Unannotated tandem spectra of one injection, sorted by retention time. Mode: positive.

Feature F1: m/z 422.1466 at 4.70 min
201.0824 = 5
215.0945 = 2
242.1076 = 8
254.1104 = 2
255.1150 = 3
256.1228 = 9
257.1306 = 6
270.1393 = 100
271.1434 = 21
282.1379 = 3
284.1552 = 28
285.1591 = 4
300.1130 = 3
328.1415 = 4
342.1592 = 11
343.1695 = 4
344.1752 = 12
345.1794 = 2

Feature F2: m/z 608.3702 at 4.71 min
87.0763 = 6
105.0693 = 4
157.0958 = 4
171.1255 = 23
182.0947 = 8
183.1084 = 4
199.1184 = 21
242.1585 = 7
273.1425 = 47
274.1502 = 6
286.1500 = 100
287.1505 = 9
301.1577 = 7
335.1249 = 52
336.1254 = 16
477.2296 = 4
571.2206 = 4
606.4416 = 12

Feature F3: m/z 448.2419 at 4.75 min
91.0507 = 7
105.0686 = 10
116.0668 = 7
117.0665 = 14
119.0848 = 8
129.0673 = 7
131.0163 = 13
131.0836 = 15
132.0100 = 100
133.0131 = 8
133.0994 = 10
143.0846 = 8
145.0996 = 11
146.0260 = 13
157.0999 = 10
159.1145 = 10
192.0313 = 18
284.2352 = 7
342.2272 = 11
388.2301 = 29
389.2306 = 11
402.2470 = 22

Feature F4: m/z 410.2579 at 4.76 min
95.0459 = 4
127.0360 = 4
147.1171 = 3
149.0938 = 4
185.1228 = 5
193.1204 = 4
215.1891 = 4
238.2527 = 100
239.2556 = 17
256.2631 = 27
257.2626 = 5
321.2730 = 4
336.2285 = 6
339.2244 = 11
357.2680 = 4
392.2586 = 5

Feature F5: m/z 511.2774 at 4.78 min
130.0846 = 35
136.1143 = 34
149.0966 = 19
159.1184 = 27
185.0535 = 29
188.1103 = 20
209.0757 = 34
214.0064 = 20
259.0822 = 33
295.0609 = 25
321.3250 = 24
322.3086 = 100
367.3366 = 28
385.3481 = 77
395.2290 = 22
415.2834 = 35
430.1288 = 20
431.2509 = 82
449.2615 = 89
450.2556 = 34
467.2795 = 20
468.2733 = 36

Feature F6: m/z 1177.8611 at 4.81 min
339.2680 = 6
357.2780 = 100
358.2814 = 25
359.2852 = 3
375.2888 = 16
376.2924 = 4
767.5818 = 2
785.5917 = 10
786.5948 = 5

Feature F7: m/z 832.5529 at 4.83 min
155.0095 = 4
216.0637 = 5
268.2620 = 6
299.2572 = 100
300.2604 = 18
357.2801 = 3
379.2238 = 9
422.2656 = 20
423.2701 = 4
437.1934 = 2
440.2762 = 58
441.2780 = 14

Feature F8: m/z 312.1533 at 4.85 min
103.0520 = 6
112.0739 = 5
115.0537 = 3
131.0474 = 15
135.0419 = 3
138.0909 = 3
141.0687 = 66
142.0723 = 11
159.0430 = 2
169.0638 = 100
170.0673 = 11
197.0595 = 31
198.0621 = 5
199.0743 = 22
200.0798 = 3
227.0694 = 43
228.0723 = 7

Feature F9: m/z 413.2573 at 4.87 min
119.0830 = 42
123.0744 = 30
133.1004 = 82
147.1140 = 66
159.1142 = 59
161.1285 = 78
173.1267 = 70
183.1139 = 40
187.1461 = 48
199.1451 = 37
201.1599 = 40
213.1588 = 30
215.1782 = 67
225.1634 = 35
243.1714 = 42
247.1673 = 40
261.1890 = 68
337.2516 = 68
338.2488 = 30
355.2617 = 100
356.2649 = 30
357.2728 = 33

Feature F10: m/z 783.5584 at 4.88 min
175.1516 = 6
184.0728 = 4
195.1408 = 6
207.1381 = 5
215.1816 = 4
235.1682 = 4
243.2151 = 5
261.1854 = 5
299.2569 = 7
319.2449 = 5
337.2541 = 30
338.2570 = 15
339.2668 = 12
355.2056 = 4
355.2627 = 81
356.2645 = 28
357.2787 = 100
358.2819 = 21
359.2823 = 4
373.2733 = 34
374.2791 = 10
440.2772 = 5

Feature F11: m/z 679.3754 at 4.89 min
95.0845 = 11
109.0999 = 9
121.0996 = 7
123.1131 = 5
133.1003 = 7
137.1322 = 9
147.1161 = 7
149.1312 = 12
161.1319 = 14
163.0609 = 6
163.1474 = 8
165.1642 = 8
175.1477 = 10
179.1790 = 6
189.1608 = 7
245.2245 = 76
246.2300 = 14
263.2365 = 100
264.2400 = 23
337.2719 = 58
338.2769 = 14
355.2867 = 8

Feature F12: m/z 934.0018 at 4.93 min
86.0951 = 10
129.1011 = 16
143.1144 = 10
171.1131 = 15
183.1492 = 14
187.1074 = 100
188.1112 = 13
209.0916 = 13
274.0854 = 18
298.1346 = 10
300.1581 = 8
313.1874 = 11
371.1369 = 52
372.1432 = 8
456.2263 = 18
484.2214 = 60
485.2241 = 27
499.2859 = 8
597.3111 = 31
598.3096 = 13
612.3717 = 11
737.3657 = 13

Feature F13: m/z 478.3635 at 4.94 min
97.9682 = 5
104.1049 = 100
132.1011 = 20
149.0948 = 8
149.1366 = 5
161.1385 = 4
165.0918 = 38
177.0924 = 5
187.1507 = 7
189.1295 = 11
191.1796 = 4
203.1081 = 5
205.1200 = 9
217.0849 = 5
225.1688 = 4
227.1729 = 4
299.1005 = 4
303.2257 = 5
333.1359 = 5

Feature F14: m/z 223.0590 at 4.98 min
91.0512 = 18
145.0656 = 15
156.9771 = 20
169.0372 = 18
170.0346 = 24
191.0009 = 46
192.0006 = 31
198.9846 = 17
207.0307 = 50
209.0127 = 100
210.0063 = 34
211.0167 = 41

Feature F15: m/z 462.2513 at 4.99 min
120.9653 = 5
151.0742 = 10
165.0875 = 6
176.9896 = 8
177.0918 = 5
177.1621 = 7
187.1537 = 4
189.1617 = 4
190.9616 = 8
191.1062 = 16
195.0018 = 23
205.1215 = 9
228.9781 = 6
299.2127 = 7
299.2584 = 56
300.2615 = 19
308.9441 = 7
339.2496 = 12
401.2035 = 14
419.2148 = 100
420.2166 = 27
435.1782 = 10

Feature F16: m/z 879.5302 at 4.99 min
198.0532 = 5
216.0641 = 5
268.2639 = 9
299.2110 = 4
299.2578 = 100
300.2609 = 16
301.2611 = 2
379.2260 = 12
380.2222 = 2
422.2667 = 29
423.2694 = 5
440.2759 = 51
441.2809 = 12
442.2788 = 4

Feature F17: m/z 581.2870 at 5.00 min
95.0854 = 8
109.0999 = 22
119.0849 = 7
121.1020 = 14
123.1149 = 18
133.1016 = 14
135.1146 = 8
137.1299 = 8
147.1159 = 8
149.1323 = 17
155.1418 = 6
161.1306 = 16
163.1465 = 16
165.1618 = 7
175.1500 = 17
189.1636 = 12
245.2266 = 73
246.2306 = 16
263.2365 = 100
264.2393 = 21
337.2734 = 44
338.2741 = 9

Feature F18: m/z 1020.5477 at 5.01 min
198.0511 = 2
216.0632 = 4
263.2400 = 2
268.2612 = 5
269.2745 = 2
299.1857 = 2
299.2571 = 100
300.2585 = 20
301.2578 = 3
337.2746 = 3
379.2241 = 10
401.3412 = 3
422.2652 = 19
423.2710 = 7
440.2743 = 43
441.2782 = 12
442.2853 = 4
622.0281 = 2

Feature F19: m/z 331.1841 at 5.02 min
149.0580 = 6
169.0999 = 9
173.0592 = 19
183.0803 = 11
187.0752 = 7
191.1059 = 25
197.0956 = 28
200.0821 = 7
203.1068 = 10
205.1209 = 8
211.1123 = 8
215.1056 = 100
216.1087 = 12
217.1210 = 9
225.1268 = 26
229.1209 = 16
242.1277 = 7
243.1367 = 20
267.1746 = 25
268.1779 = 6
285.1846 = 35
286.1902 = 7

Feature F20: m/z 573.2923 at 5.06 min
95.0824 = 2
98.9845 = 2
155.0096 = 14
173.0190 = 5
239.2359 = 5
257.2457 = 2
261.0351 = 3
313.2726 = 100
314.2762 = 20
315.2836 = 2

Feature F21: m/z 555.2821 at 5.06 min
98.9840 = 21
129.0994 = 5
155.0095 = 100
156.0136 = 8
165.0880 = 11
178.0832 = 7
179.1378 = 6
180.1458 = 5
184.0723 = 8
197.0859 = 5
228.9750 = 5
239.2363 = 18
310.1856 = 5
313.2708 = 48
314.2739 = 7
349.2815 = 8
435.1605 = 6
512.2819 = 5
553.2697 = 9

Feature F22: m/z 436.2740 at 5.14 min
98.9800 = 8
107.0841 = 6
109.0993 = 17
123.1163 = 8
140.0688 = 5
147.0842 = 5
156.0146 = 7
157.0999 = 6
159.1137 = 5
175.1497 = 6
183.1921 = 5
187.1445 = 6
205.0477 = 6
264.2689 = 100
265.2725 = 30
282.2761 = 41
283.2827 = 12
299.1339 = 6
362.2448 = 12
363.2486 = 11
406.1628 = 6
418.2693 = 13

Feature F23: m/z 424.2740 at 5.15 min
84.0810 = 11
107.0829 = 6
108.0443 = 5
126.0557 = 5
135.1171 = 5
137.1012 = 6
165.0908 = 7
185.1002 = 5
199.1529 = 6
218.0263 = 5
243.2156 = 7
251.1689 = 6
252.2663 = 100
253.2697 = 18
259.1208 = 5
270.2784 = 6
271.2812 = 8
295.1193 = 4
322.3102 = 25
333.1692 = 5
350.2428 = 8
385.3429 = 5

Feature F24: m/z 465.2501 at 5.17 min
93.0684 = 9
98.9815 = 24
107.0836 = 6
109.0995 = 15
121.0990 = 14
123.1160 = 8
136.9992 = 7
151.0751 = 64
155.0082 = 86
158.0999 = 7
159.1102 = 6
165.0922 = 7
187.1520 = 8
191.1063 = 22
205.1198 = 10
237.2245 = 8
294.2774 = 24
295.2806 = 8
311.2563 = 47
312.2590 = 15
325.2733 = 100
326.2788 = 20

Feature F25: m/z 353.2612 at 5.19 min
91.0529 = 40
93.0683 = 60
95.0840 = 80
105.0703 = 29
107.0842 = 88
109.0994 = 65
117.0687 = 28
119.0844 = 23
121.0998 = 64
123.1139 = 23
131.0850 = 62
133.0995 = 35
135.1158 = 68
145.1011 = 34
147.1154 = 29
149.1312 = 55
159.1149 = 26
161.1315 = 33
163.1479 = 20
173.1300 = 31
187.1481 = 49
261.2205 = 100

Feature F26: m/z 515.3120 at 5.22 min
93.0659 = 19
95.0843 = 25
105.0696 = 16
109.0987 = 17
117.0697 = 14
121.0991 = 35
131.0863 = 14
135.1169 = 31
137.1343 = 14
145.0985 = 25
147.1168 = 20
149.1315 = 37
159.1147 = 14
161.1310 = 14
163.1464 = 15
173.1298 = 24
187.1469 = 13
243.2107 = 38
261.2204 = 100
262.2255 = 20
335.2537 = 24
513.3527 = 20

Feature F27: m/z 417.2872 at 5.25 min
95.0718 = 7
106.0469 = 29
109.1022 = 5
116.0329 = 35
121.1024 = 16
123.1144 = 5
135.1161 = 15
145.0597 = 100
149.1311 = 9
153.1320 = 7
161.1324 = 7
163.0657 = 6
163.1480 = 5
173.1328 = 6
216.1838 = 6
219.2092 = 9
237.2218 = 39
238.2185 = 10
255.2076 = 9
266.2466 = 37
267.2508 = 8
381.2738 = 5

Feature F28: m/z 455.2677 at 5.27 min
98.9821 = 39
105.0678 = 11
109.0979 = 9
133.0994 = 13
145.1001 = 11
147.1176 = 25
149.1299 = 24
155.0097 = 100
159.1140 = 15
161.1344 = 18
163.0726 = 10
175.1435 = 11
187.1475 = 32
189.1632 = 25
191.1775 = 38
201.1622 = 32
203.1770 = 13
205.1561 = 21
217.1956 = 17
219.1747 = 36
247.1657 = 10
409.3519 = 10

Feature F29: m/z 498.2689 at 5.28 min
88.0389 = 7
95.0837 = 10
98.9842 = 9
101.0202 = 6
123.0408 = 5
135.1198 = 9
137.1287 = 5
154.9910 = 5
155.0108 = 20
165.0902 = 20
166.0940 = 6
173.0212 = 13
179.0661 = 13
180.0759 = 8
281.1408 = 5
313.2714 = 100
314.2765 = 19
325.2731 = 15
326.2671 = 23
335.2578 = 9
337.2736 = 7
393.2437 = 4

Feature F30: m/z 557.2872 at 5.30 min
95.0840 = 10
97.0998 = 3
109.0276 = 3
109.1003 = 10
123.1156 = 7
137.1316 = 3
151.1472 = 3
165.1616 = 2
190.9998 = 6
221.2260 = 8
239.2365 = 58
240.2402 = 10
257.2473 = 17
258.2507 = 3
313.2731 = 100
314.2766 = 21

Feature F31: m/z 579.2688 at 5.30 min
149.0193 = 3
212.9823 = 3
230.9925 = 13
249.0033 = 16
313.2781 = 3
341.0544 = 7
353.2664 = 100
354.2703 = 23
355.2775 = 3
395.2753 = 6
445.2977 = 4

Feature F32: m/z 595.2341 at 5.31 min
142.9993 = 8
182.9989 = 14
201.0058 = 16
219.0172 = 11
240.9666 = 12
242.9818 = 13
246.9725 = 8
264.9659 = 48
282.9791 = 98
295.1914 = 14
300.9909 = 100
301.9935 = 14
313.2042 = 26
331.2164 = 39
332.2150 = 8
357.0164 = 17
369.2337 = 14
375.0302 = 15
387.2420 = 14
535.2269 = 17
536.2347 = 8
577.2358 = 8

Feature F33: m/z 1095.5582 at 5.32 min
111.0423 = 3
191.0003 = 8
209.0123 = 4
239.2371 = 28
240.2402 = 4
257.2482 = 4
313.2738 = 13
314.2772 = 2
539.2877 = 100
540.2919 = 27
541.2896 = 8

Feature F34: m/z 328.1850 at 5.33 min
103.0525 = 38
106.0693 = 3
121.0951 = 3
131.0480 = 100
132.0495 = 10
135.0397 = 3
152.1008 = 4
161.0576 = 17
167.1288 = 10
189.1607 = 3
237.0975 = 3
295.2422 = 3

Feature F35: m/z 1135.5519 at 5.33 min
230.9951 = 3
249.0031 = 5
313.2745 = 2
341.0484 = 6
353.2661 = 85
354.2675 = 17
355.2723 = 4
561.2686 = 2
579.2795 = 100
580.2822 = 25
581.2792 = 7

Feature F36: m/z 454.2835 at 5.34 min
95.0834 = 4
98.9825 = 2
103.0754 = 2
109.1007 = 6
123.1122 = 2
155.0092 = 6
239.2390 = 7
257.2456 = 11
282.2775 = 8
283.2825 = 2
313.2732 = 100
314.2763 = 21
315.2802 = 3

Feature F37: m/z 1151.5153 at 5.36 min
155.0715 = 2
537.3109 = 2
595.1454 = 2
595.2456 = 100
596.2456 = 26
597.2452 = 11
599.2407 = 2
613.2563 = 14
614.2601 = 3
636.2783 = 3
925.5413 = 4

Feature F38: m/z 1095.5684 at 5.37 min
111.0420 = 3
191.0008 = 8
209.0094 = 5
239.2351 = 25
240.2419 = 4
257.2483 = 3
313.2737 = 15
314.2788 = 2
537.3040 = 46
538.3085 = 14
539.2880 = 100
540.2390 = 2
540.2928 = 25
541.2910 = 7

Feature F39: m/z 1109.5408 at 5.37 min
141.0505 = 3
185.0120 = 3
239.2378 = 14
240.2399 = 6
313.2718 = 40
331.2833 = 13
537.2961 = 5
539.2891 = 3
553.2746 = 3
595.1821 = 9
595.2430 = 100
596.2527 = 26
597.2434 = 5
598.2479 = 4
601.2646 = 4
613.2539 = 12
614.2590 = 3
615.2437 = 4
622.0411 = 3

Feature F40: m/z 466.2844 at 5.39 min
95.0827 = 3
98.9819 = 3
109.0998 = 8
125.0941 = 3
135.1145 = 2
150.0632 = 4
151.0748 = 26
155.0079 = 10
157.1005 = 3
164.1493 = 3
191.1040 = 8
251.2381 = 6
276.1629 = 2
293.1678 = 4
294.2732 = 16
313.2734 = 4
314.2788 = 3
324.7739 = 2
325.2738 = 100
326.2743 = 23
327.2706 = 5
329.2082 = 3

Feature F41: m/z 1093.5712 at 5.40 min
95.0862 = 4
109.0285 = 3
127.0377 = 2
155.0661 = 4
190.9955 = 5
209.0146 = 3
239.2355 = 39
240.2426 = 6
257.2558 = 2
313.2723 = 12
353.2673 = 2
355.2855 = 4
537.3018 = 56
538.3057 = 16
539.2052 = 2
539.2905 = 100
540.2896 = 18
541.2918 = 5
579.2634 = 3
601.2638 = 3
602.2823 = 2

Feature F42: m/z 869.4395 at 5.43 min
155.0753 = 6
163.0748 = 5
197.1218 = 5
258.1067 = 5
300.9821 = 10
313.2801 = 6
353.2659 = 5
375.0157 = 7
400.2390 = 5
595.2491 = 100
596.2471 = 29
597.2516 = 20
613.2609 = 13
622.0154 = 7

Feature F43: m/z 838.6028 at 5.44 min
114.0908 = 23
123.1180 = 9
133.0993 = 9
147.1148 = 13
149.1324 = 9
161.1313 = 52
162.1318 = 7
173.1307 = 14
243.2056 = 9
255.2099 = 100
256.2144 = 26
261.2202 = 14
262.2281 = 11
273.2227 = 8
416.3530 = 18
423.2713 = 14
595.2474 = 14
695.4895 = 26
820.5969 = 37
821.6058 = 16
822.6272 = 8
835.4855 = 7

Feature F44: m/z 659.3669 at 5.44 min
114.0894 = 24
119.0863 = 13
121.1003 = 20
124.1118 = 31
126.1250 = 17
145.1006 = 15
147.1171 = 20
149.1301 = 19
153.1214 = 16
159.1152 = 19
161.1339 = 100
199.1490 = 12
255.2092 = 30
261.2200 = 12
313.2753 = 14
329.0771 = 21
416.3515 = 90
417.3537 = 25
587.3127 = 32
601.2594 = 19
649.8815 = 34
651.3738 = 13

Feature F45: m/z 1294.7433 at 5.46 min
115.0367 = 17
127.0386 = 24
133.0485 = 18
144.1355 = 17
145.0478 = 26
145.0978 = 17
155.0694 = 53
255.2108 = 83
256.2126 = 20
261.2205 = 53
273.2220 = 44
387.2519 = 26
398.3384 = 79
399.3423 = 15
405.2688 = 35
416.3485 = 100
417.3572 = 56
423.2733 = 30
424.2784 = 15
696.4982 = 13
838.6246 = 66
839.6254 = 35

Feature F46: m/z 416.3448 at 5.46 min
114.0886 = 12
121.0988 = 22
126.1235 = 12
133.0950 = 20
143.0825 = 11
147.1126 = 18
149.1328 = 13
161.0989 = 14
161.1319 = 88
163.1094 = 12
171.1217 = 13
174.1264 = 12
175.1113 = 11
175.1446 = 11
199.1483 = 15
201.1654 = 14
229.0810 = 12
255.2121 = 48
256.2156 = 11
273.2207 = 47
398.3424 = 100
399.3394 = 25

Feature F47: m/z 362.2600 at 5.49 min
86.0922 = 58
119.0836 = 23
123.0411 = 100
137.0588 = 37
147.0808 = 23
156.1389 = 30
168.1365 = 22
193.1270 = 23
219.0155 = 22
263.2221 = 22
267.1706 = 24
319.1949 = 26
337.1974 = 37
339.2226 = 50

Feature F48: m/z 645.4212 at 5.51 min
131.0779 = 2
181.0812 = 2
188.0887 = 2
197.0803 = 3
203.0519 = 100
204.0528 = 7
332.0940 = 2
339.1899 = 3
339.3719 = 2
465.3681 = 36
466.3734 = 12
467.3793 = 2
643.4049 = 2

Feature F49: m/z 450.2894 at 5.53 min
98.9788 = 7
107.0887 = 6
109.0974 = 5
133.0987 = 5
145.0970 = 10
147.1160 = 10
149.9530 = 6
155.0125 = 7
165.0878 = 34
175.1095 = 6
189.1284 = 5
221.1096 = 5
278.2847 = 100
279.2849 = 18
296.2935 = 29
297.1374 = 6
297.3008 = 10
313.2753 = 19
342.2387 = 5
348.3285 = 6
376.2612 = 9
432.2858 = 8

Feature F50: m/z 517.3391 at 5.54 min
103.0361 = 10
162.0886 = 10
165.0971 = 9
181.1027 = 8
184.0764 = 16
207.1420 = 9
297.1631 = 11
341.1620 = 13
351.2561 = 20
457.3326 = 9
497.3431 = 8
514.3107 = 10
515.3317 = 100

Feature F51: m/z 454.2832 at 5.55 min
155.0086 = 3
239.2358 = 4
257.2489 = 2
282.2779 = 19
283.2817 = 3
313.2728 = 100
314.2758 = 22

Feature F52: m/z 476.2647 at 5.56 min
120.9621 = 6
145.9966 = 5
164.0063 = 3
165.0896 = 58
176.9904 = 4
190.9613 = 4
195.0031 = 22
228.9759 = 6
308.9420 = 12
313.2727 = 72
314.2730 = 19
335.2508 = 4
353.2689 = 6
364.9644 = 5
413.3276 = 5
415.2174 = 15
416.2211 = 7
433.2322 = 100
434.2369 = 25
449.2006 = 23
450.2003 = 4
467.2107 = 7

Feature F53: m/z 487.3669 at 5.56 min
98.9711 = 19
149.0043 = 13
149.0951 = 14
155.0079 = 33
165.0928 = 18
171.1041 = 13
173.0226 = 28
189.1265 = 17
190.9068 = 12
205.1265 = 15
209.1294 = 13
213.9536 = 14
228.9768 = 15
257.2423 = 15
275.1571 = 18
308.9475 = 13
313.2736 = 100
314.2739 = 61
333.1513 = 14
341.2288 = 13
449.2000 = 13
485.3215 = 15

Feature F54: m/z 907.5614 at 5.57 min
155.0078 = 2
216.0629 = 6
282.2784 = 7
313.2728 = 100
314.2769 = 21
315.2836 = 2
393.2407 = 9
436.2816 = 23
437.2844 = 6
454.2922 = 63
455.2951 = 16

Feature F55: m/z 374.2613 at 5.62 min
103.0501 = 3
107.0485 = 7
121.1011 = 2
123.0427 = 100
124.0465 = 6
133.0999 = 3
137.0579 = 2
145.0650 = 3
147.0740 = 2
149.0590 = 14
149.0996 = 2
159.0833 = 3
163.0751 = 18
164.0727 = 2
177.0909 = 3
189.0893 = 3
203.1058 = 4
273.1852 = 2
301.1809 = 7

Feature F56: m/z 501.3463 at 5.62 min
104.1051 = 97
132.1014 = 28
170.9830 = 17
190.9630 = 14
200.9822 = 27
203.0658 = 49
203.1211 = 14
207.1396 = 15
209.0637 = 15
218.9951 = 34
228.9546 = 14
237.1494 = 15
257.0128 = 16
317.1782 = 72
335.1862 = 26
335.2383 = 15
337.2722 = 100
338.2765 = 61
425.1782 = 15
471.1785 = 18
499.2773 = 19
499.3428 = 66

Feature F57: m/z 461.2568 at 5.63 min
93.0678 = 10
98.9819 = 15
107.0853 = 10
119.0834 = 7
121.0982 = 12
127.0148 = 14
133.0961 = 8
135.1166 = 11
149.1328 = 11
155.0104 = 13
165.0893 = 100
166.0931 = 12
173.1311 = 7
175.1472 = 11
177.1243 = 7
177.1653 = 9
183.0406 = 8
203.1786 = 10
261.2231 = 14
335.2216 = 8
335.2588 = 94
336.2623 = 19

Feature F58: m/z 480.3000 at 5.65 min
83.0857 = 4
95.0867 = 3
109.0994 = 11
119.0832 = 4
121.0972 = 5
123.1143 = 5
135.1141 = 6
137.0926 = 8
149.0000 = 6
149.0927 = 6
149.1299 = 3
163.1449 = 4
164.0797 = 5
165.0905 = 100
166.0953 = 21
181.0835 = 6
205.1240 = 6
265.2532 = 5
335.2599 = 9
339.2162 = 3
339.2880 = 78
340.2969 = 16

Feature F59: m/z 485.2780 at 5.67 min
98.9831 = 6
148.9944 = 4
149.0938 = 2
155.0078 = 8
173.0220 = 7
239.2347 = 3
247.0575 = 3
257.2441 = 2
313.2737 = 100
314.2738 = 20

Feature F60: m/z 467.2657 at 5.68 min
95.0848 = 5
98.9831 = 5
121.0993 = 3
133.1053 = 4
147.1140 = 4
149.0955 = 98
150.0978 = 16
155.0090 = 15
157.1010 = 4
159.0796 = 4
161.0975 = 3
161.1308 = 3
174.1027 = 10
175.1102 = 21
176.1159 = 6
189.1269 = 100
190.1293 = 30
191.1319 = 3
203.1419 = 16
313.2703 = 14
411.3648 = 7
412.3621 = 4

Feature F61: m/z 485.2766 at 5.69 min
95.0854 = 3
98.9830 = 12
109.0995 = 2
155.0100 = 15
173.0190 = 7
239.2372 = 2
257.2480 = 3
313.2734 = 100
314.2758 = 26
315.2800 = 3

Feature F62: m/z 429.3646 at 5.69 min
95.0822 = 3
105.0683 = 4
109.1011 = 3
121.0978 = 5
135.1183 = 4
137.0580 = 3
145.0573 = 3
149.0949 = 100
150.0998 = 11
174.1034 = 5
175.1117 = 18
176.1113 = 3
177.0902 = 8
177.1632 = 3
189.1260 = 82
190.1308 = 7
203.1421 = 17
204.1476 = 4
217.1598 = 4
269.1945 = 3
411.3663 = 3
427.2434 = 3

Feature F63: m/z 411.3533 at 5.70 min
109.1019 = 3
133.1004 = 6
135.0806 = 3
146.1067 = 3
147.1181 = 3
149.0950 = 79
150.0982 = 8
157.1039 = 4
173.0891 = 3
174.1007 = 7
175.1115 = 39
181.1199 = 5
188.1198 = 6
189.1262 = 100
190.1306 = 15
200.1139 = 3
201.1234 = 7
203.1447 = 23
213.1586 = 5
217.1541 = 3
229.1539 = 4
269.1887 = 6

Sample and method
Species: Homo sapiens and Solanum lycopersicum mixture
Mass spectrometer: maXis
Sample: extract: 70/30 methanol/water, SPE Oasis HLB; serum percent: 0; material: mixture of human serum (NIST SRM 1950), human fecal extracts and tomato seedling extract
Study: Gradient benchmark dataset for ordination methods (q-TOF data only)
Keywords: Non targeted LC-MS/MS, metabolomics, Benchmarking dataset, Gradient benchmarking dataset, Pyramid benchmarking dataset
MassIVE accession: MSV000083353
